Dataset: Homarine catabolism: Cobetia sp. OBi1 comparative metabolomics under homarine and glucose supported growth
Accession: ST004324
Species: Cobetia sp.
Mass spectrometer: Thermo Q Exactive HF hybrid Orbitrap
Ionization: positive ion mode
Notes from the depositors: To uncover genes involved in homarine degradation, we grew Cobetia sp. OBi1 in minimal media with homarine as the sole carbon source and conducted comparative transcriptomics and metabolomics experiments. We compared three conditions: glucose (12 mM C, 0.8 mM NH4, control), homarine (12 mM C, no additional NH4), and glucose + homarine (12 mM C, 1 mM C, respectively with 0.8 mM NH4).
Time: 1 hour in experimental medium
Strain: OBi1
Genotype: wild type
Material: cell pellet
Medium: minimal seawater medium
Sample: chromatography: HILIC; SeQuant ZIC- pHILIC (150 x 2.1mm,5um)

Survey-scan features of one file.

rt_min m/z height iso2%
11.77 141.066 2.9e4 -
11.77 289.052 2.9e4 -
11.77 311.034 2.5e4 -
11.77 252.073 2.2e4 -
11.77 272.018 2.1e4 -
11.77 351.199 2.1e4 -
11.77 200.103 2.1e4 -
11.77 238.067 2.0e4 -
11.79 115.087 6.2e4 -
11.79 114.055 5.5e4 -
11.79 160.074 2.9e4 -
11.79 254.080 2.0e4 -
11.79 219.023 1.2e4 -
11.79 197.041 1.2e4 -
11.80 117.066 2.2e4 -
11.80 140.143 1.0e4 -
11.82 291.069 8.8e4 -
11.82 141.074 6.0e4 -
11.82 201.135 4.2e4 -
11.82 207.018 3.8e4 -
11.82 112.051 3.7e4 -
11.82 268.104 2.6e4 -
11.82 98.080 2.4e4 -
11.82 142.080 2.4e4 -
11.82 286.114 1.7e4 -
11.82 226.993 1.4e4 -
11.82 302.064 1.3e4 -
11.82 220.133 9.4e3 -
11.82 65.020 8.7e3 -
11.83 138.055 7.6e4 -
11.83 220.067 5.2e4 -
11.83 263.013 5.0e4 -
11.83 324.046 4.1e4 -
11.83 193.983 3.3e4 -
11.83 199.991 2.1e4 -
11.83 194.998 1.7e4 -
11.83 435.102 1.4e4 -
11.83 396.395 1.3e4 -
11.83 280.103 1.3e4 -
11.83 79.990 1.2e4 -
